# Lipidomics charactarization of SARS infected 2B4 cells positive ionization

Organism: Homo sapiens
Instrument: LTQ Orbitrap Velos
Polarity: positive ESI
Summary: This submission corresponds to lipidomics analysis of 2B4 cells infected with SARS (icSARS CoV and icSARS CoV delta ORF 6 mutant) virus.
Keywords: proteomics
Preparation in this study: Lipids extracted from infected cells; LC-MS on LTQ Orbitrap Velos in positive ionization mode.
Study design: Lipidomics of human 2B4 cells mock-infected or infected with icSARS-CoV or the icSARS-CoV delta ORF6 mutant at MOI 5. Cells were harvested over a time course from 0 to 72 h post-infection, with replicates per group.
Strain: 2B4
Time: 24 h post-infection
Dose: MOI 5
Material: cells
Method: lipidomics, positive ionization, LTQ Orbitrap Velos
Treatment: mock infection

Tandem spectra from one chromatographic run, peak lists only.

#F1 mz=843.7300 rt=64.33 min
++++ > 70 %:
826.765
+++ 30–70 %:
522.486 825.760
++ 10–30 %:
184.017 495.475 496.466 521.489 570.493 597.527 598.541 626.598 843.728
+ ≤ 10 %:
569.484 576.552

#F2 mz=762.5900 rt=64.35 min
++++ > 70 %:
184.023
+++ 30–70 %:
577.574
++ 10–30 %:
184.991
+ ≤ 10 %:
186.039 378.240 621.619

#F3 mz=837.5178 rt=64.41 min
++++ > 70 %:
463.469
+++ 30–70 %:
445.467
++ 10–30 %:
339.982 820.474

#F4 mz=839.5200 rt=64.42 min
++++ > 70 %:
463.466 465.480
+++ 30–70 %:
445.529 446.503 447.541 464.486 654.588
++ 10–30 %:
340.071 564.626 658.738 779.574 780.637 821.948 822.627

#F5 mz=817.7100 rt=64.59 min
++++ > 70 %:
184.003
++ 10–30 %:
550.496 632.578 799.736 800.783 817.705
+ ≤ 10 %:
184.993 495.481 496.530 549.473 676.737 703.520 758.529 759.641

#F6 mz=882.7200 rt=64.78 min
++++ > 70 %:
865.649
++ 10–30 %:
183.977 535.446 536.462 537.518 601.560 611.600 622.474 623.507 823.719
+ ≤ 10 %:
282.931 625.559 847.717 864.259

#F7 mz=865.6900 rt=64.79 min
++++ > 70 %:
197.080 865.693
+++ 30–70 %:
198.083
+ ≤ 10 %:
95.085 109.101 123.116 135.116 149.131 184.073 199.086 682.644 834.673

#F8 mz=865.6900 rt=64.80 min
++++ > 70 %:
197.026 865.699
+++ 30–70 %:
783.669 806.704 833.801 847.677
++ 10–30 %:
198.017 491.581 655.766 667.707 669.691 681.676 834.706 848.605

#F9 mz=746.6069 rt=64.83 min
++++ > 70 %:
184.009 605.575
++ 10–30 %:
703.495
+ ≤ 10 %:
746.618

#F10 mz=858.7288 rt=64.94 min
++++ > 70 %:
184.020
+++ 30–70 %:
717.728
++ 10–30 %:
282.982 696.741 841.745
+ ≤ 10 %:
184.906 536.585 561.504 577.534 599.515 673.658 771.534 799.548 840.900

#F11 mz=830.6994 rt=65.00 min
++++ > 70 %:
184.003 689.669
++ 10–30 %:
509.460 563.521 668.778 771.530 813.698
+ ≤ 10 %:
549.532 561.502 575.525 631.617 690.298 772.577 812.788

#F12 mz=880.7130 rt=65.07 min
++++ > 70 %:
821.711
+++ 30–70 %:
535.481 579.551 863.752
++ 10–30 %:
184.009 287.021 551.373 605.565 607.604 621.517 633.708 793.405 862.524
+ ≤ 10 %:
283.058

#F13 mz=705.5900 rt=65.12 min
++++ > 70 %:
184.031
++ 10–30 %:
579.417 687.615
+ ≤ 10 %:
185.068

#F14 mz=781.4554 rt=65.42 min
++++ > 70 %:
407.390 536.496
+++ 30–70 %:
389.379 495.448 496.481 507.462 508.465 509.471 510.470 524.548 535.496 721.504 722.510 764.619

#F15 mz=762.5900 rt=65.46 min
++++ > 70 %:
184.001
+++ 30–70 %:
577.535
++ 10–30 %:
184.996
+ ≤ 10 %:
186.025 621.599

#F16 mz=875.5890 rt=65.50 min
++++ > 70 %:
501.565 519.562
++ 10–30 %:
321.936 858.784
+ ≤ 10 %:
545.482 546.486 576.585 618.471 619.511 621.520 646.561 647.542 690.716 858.027

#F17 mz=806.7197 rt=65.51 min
++++ > 70 %:
184.073
++ 10–30 %:
535.470 561.486
+ ≤ 10 %:
95.085 97.101 109.101 121.101 123.116 135.116 507.439 521.454 533.454 547.470 549.485

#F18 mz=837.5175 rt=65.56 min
++++ > 70 %:
463.477
+++ 30–70 %:
445.452 652.585 778.654
++ 10–30 %:
184.004 820.317
+ ≤ 10 %:
339.966 555.479 563.598 564.589 565.530 577.568 651.595 777.717

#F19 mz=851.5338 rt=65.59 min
++++ > 70 %:
477.511
+++ 30–70 %:
459.493
++ 10–30 %:
339.981 523.422 551.495 552.517 577.532 578.641 579.578 595.532 791.702 792.729 833.685 834.653

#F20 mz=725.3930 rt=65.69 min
++++ > 70 %:
364.246 365.223 666.499
+++ 30–70 %:
351.301 707.726
++ 10–30 %:
333.313 339.973 361.326 362.263 627.593 706.865 708.446
+ ≤ 10 %:
542.541 601.395

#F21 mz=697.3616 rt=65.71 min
++++ > 70 %:
323.290 680.086
++ 10–30 %:
311.281 339.963 573.490 599.554 678.760
+ ≤ 10 %:
305.379 312.258 577.616 638.564 641.513 681.132

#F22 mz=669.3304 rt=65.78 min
++++ > 70 %:
295.287 650.726 651.676 652.334
++ 10–30 %:
283.272 311.321 339.956 385.309 544.545 545.559
+ ≤ 10 %:
277.299 284.289 312.387 613.533

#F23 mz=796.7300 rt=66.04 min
++++ > 70 %:
550.529 551.507
+++ 30–70 %:
496.474 497.463 522.484 523.490 579.534
++ 10–30 %:
495.483 521.500 524.511 525.511 549.527 578.565 779.730

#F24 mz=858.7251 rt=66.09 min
++++ > 70 %:
184.011 577.557 841.770
+++ 30–70 %:
585.524
++ 10–30 %:
549.572 559.475 561.534 563.518 573.506 587.524 589.543 599.533 601.532 717.800

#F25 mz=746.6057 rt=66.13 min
++++ > 70 %:
184.010 605.573
++ 10–30 %:
703.497

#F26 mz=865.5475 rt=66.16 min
++++ > 70 %:
491.506
+++ 30–70 %:
473.515
++ 10–30 %:
339.982 848.585
+ ≤ 10 %:
492.159 847.953

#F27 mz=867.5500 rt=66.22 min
++++ > 70 %:
491.538 493.537
+++ 30–70 %:
473.517 474.525 475.539 492.540
++ 10–30 %:
340.042 782.635 808.766 850.564
+ ≤ 10 %:
341.043 341.990 807.722 849.877

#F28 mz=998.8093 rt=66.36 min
++++ > 70 %:
653.608
+++ 30–70 %:
981.846
++ 10–30 %:
649.559 651.588 652.586 699.569
+ ≤ 10 %:
339.259 623.590 625.590 655.601 725.614 963.816

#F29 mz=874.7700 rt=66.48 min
++++ > 70 %:
857.788
+++ 30–70 %:
575.536 603.563
++ 10–30 %:
573.497 574.529 576.565 577.550 601.557 602.557 839.781
+ ≤ 10 %:
550.534 551.597 600.550 605.582

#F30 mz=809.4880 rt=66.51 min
++++ > 70 %:
509.480 510.485
+++ 30–70 %:
184.006 535.495 536.496 537.516 538.524 549.512 550.518 563.516 564.532 578.564 749.556 750.571

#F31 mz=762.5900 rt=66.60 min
++++ > 70 %:
184.015
++ 10–30 %:
185.004 577.538
+ ≤ 10 %:
186.039 378.265 621.530

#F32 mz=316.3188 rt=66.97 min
++++ > 70 %:
316.322
++ 10–30 %:
106.110 298.286
+ ≤ 10 %:
174.216 206.234 217.151 218.256 222.185 256.255 257.020 270.337 288.288 299.245

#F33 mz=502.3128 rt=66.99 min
++++ > 70 %:
485.376
+++ 30–70 %:
361.298
++ 10–30 %:
415.228 484.350
+ ≤ 10 %:
431.296 483.406 493.854

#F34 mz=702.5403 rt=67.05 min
++++ > 70 %:
364.241
++ 10–30 %:
339.263 684.530
+ ≤ 10 %:
183.970 390.351 392.266 685.527

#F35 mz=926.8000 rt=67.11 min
++++ > 70 %:
909.834
++ 10–30 %:
579.585 604.594 605.603 626.575 627.579 653.588
+ ≤ 10 %:
576.565 577.561 578.569 603.579 652.588 655.607 891.861

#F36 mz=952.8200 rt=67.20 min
++++ > 70 %:
935.841
+++ 30–70 %:
653.573
++ 10–30 %:
604.586 605.572 652.573
+ ≤ 10 %:
603.584 651.565 917.833 936.544

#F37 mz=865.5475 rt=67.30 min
++++ > 70 %:
491.519
+++ 30–70 %:
473.525
++ 10–30 %:
339.921 583.518 585.568 597.574 609.555 780.604 806.820 848.547
+ ≤ 10 %:
463.327 599.534 783.629 847.689

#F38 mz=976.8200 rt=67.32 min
++++ > 70 %:
959.851
++ 10–30 %:
629.604 655.592 677.573
+ ≤ 10 %:
601.617 627.579 630.619 631.598 651.575 653.646 654.603 675.568 679.586 941.869

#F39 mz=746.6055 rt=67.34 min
++++ > 70 %:
184.030
+++ 30–70 %:
605.595
++ 10–30 %:
703.513

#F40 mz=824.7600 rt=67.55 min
++++ > 70 %:
524.501 525.479 550.511 551.509 578.552 579.520
+++ 30–70 %:
523.511 549.530
++ 10–30 %:
577.547 807.760
+ ≤ 10 %:
526.096 552.513 553.509 806.753

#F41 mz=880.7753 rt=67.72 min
++++ > 70 %:
184.073
+++ 30–70 %:
598.486
++ 10–30 %:
575.501 576.504 578.523 597.484 600.501 602.516 604.537 623.498 624.502 626.518
+ ≤ 10 %:
577.518 601.510

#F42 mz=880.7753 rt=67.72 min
++++ > 70 %:
535.523 597.520 598.528
+++ 30–70 %:
599.522 623.515 624.525 625.542 863.784
++ 10–30 %:
600.536 609.537 626.562
+ ≤ 10 %:
575.518 576.559 621.520

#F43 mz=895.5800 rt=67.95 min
++++ > 70 %:
503.565 519.560 521.578
+++ 30–70 %:
501.559 502.562 520.580
++ 10–30 %:
339.951 877.976 878.766
+ ≤ 10 %:
341.998 549.573 550.605 612.643 613.656

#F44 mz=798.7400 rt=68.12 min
++++ > 70 %:
524.524 525.493
+++ 30–70 %:
552.550 553.533
++ 10–30 %:
523.537 551.558
+ ≤ 10 %:
496.479 497.475 526.143 581.588

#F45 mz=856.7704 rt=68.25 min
++++ > 70 %:
509.528 839.781
+++ 30–70 %:
611.580
++ 10–30 %:
597.529
+ ≤ 10 %:
535.564 599.557 840.425

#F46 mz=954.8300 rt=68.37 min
++++ > 70 %:
937.847
++ 10–30 %:
604.588 605.576 654.587 655.599
+ ≤ 10 %:
603.579 607.589 608.597 627.581 653.575 671.515 673.566 681.666 919.867

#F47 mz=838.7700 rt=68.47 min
++++ > 70 %:
564.552 565.543
+++ 30–70 %:
538.524 539.544 552.527 553.560 579.548
++ 10–30 %:
537.514 551.521 563.557 578.555 593.573 653.601 821.797

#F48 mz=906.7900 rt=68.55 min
++++ > 70 %:
906.800
++ 10–30 %:
649.534 650.530
+ ≤ 10 %:
573.453 574.515 600.529 605.637 606.595 607.621 622.605 623.483 624.507 625.569 889.838

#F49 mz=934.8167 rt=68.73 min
++++ > 70 %:
934.806
+++ 30–70 %:
917.909
++ 10–30 %:
589.526 649.584 650.595 651.616 652.633
+ ≤ 10 %:
286.968 587.580 606.637 626.633 629.604 674.534 675.614

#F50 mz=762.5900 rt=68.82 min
++++ > 70 %:
184.011
++ 10–30 %:
185.018 577.509
+ ≤ 10 %:
186.003 378.321 744.718

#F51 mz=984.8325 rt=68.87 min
++++ > 70 %:
639.602 967.806
+++ 30–70 %:
637.642
++ 10–30 %:
654.596 674.654 678.703 699.626 700.681 701.572 702.577 966.403
+ ≤ 10 %:
653.563 676.650 697.571

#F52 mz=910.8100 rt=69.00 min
++++ > 70 %:
650.537
+++ 30–70 %:
580.572 626.550 654.677 892.827
++ 10–30 %:
282.985 313.297 579.548 625.545 627.532 628.549 649.509 653.690 893.829

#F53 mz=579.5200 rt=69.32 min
++++ > 70 %:
239.169 267.231
+++ 30–70 %:
265.221 266.225
++ 10–30 %:
137.055 151.091 240.191 248.189 249.283 314.237 322.256 505.566 561.542 571.085

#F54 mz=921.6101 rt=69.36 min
++++ > 70 %:
529.580 547.573
++ 10–30 %:
625.552 639.566 904.712
+ ≤ 10 %:
339.945 903.925

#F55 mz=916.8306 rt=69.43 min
++++ > 70 %:
617.579 916.823
+++ 30–70 %:
603.561 899.853
++ 10–30 %:
589.553 631.601
+ ≤ 10 %:
618.305 634.621

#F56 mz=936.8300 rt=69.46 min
++++ > 70 %:
919.867
+++ 30–70 %:
676.624
++ 10–30 %:
283.088 589.701 591.629 606.652 651.614 652.535 653.685 654.722 677.560 918.874
+ ≤ 10 %:
637.633 680.560

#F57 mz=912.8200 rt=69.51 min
++++ > 70 %:
628.566 894.941
+++ 30–70 %:
627.645 630.569 652.574 895.842
++ 10–30 %:
283.088 554.588 565.611 605.711 606.633 629.546 655.758 656.590

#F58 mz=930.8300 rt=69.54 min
++++ > 70 %:
913.866
++ 10–30 %:
606.609 607.609 628.590 629.582 630.609 631.591 895.865
+ ≤ 10 %:
578.552 579.566 605.615 627.596 656.636 657.615

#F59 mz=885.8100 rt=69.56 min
++++ > 70 %:
868.854
+++ 30–70 %:
538.570
++ 10–30 %:
537.561 612.589
+ ≤ 10 %:
563.590 564.597 601.586 603.595 611.555 625.598 626.554 629.605 867.860 885.807

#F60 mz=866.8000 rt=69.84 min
++++ > 70 %:
579.551 592.579 593.565
+++ 30–70 %:
564.539 565.532 566.552 567.555 578.564
++ 10–30 %:
552.544 553.525 581.572 591.559 849.810 866.805
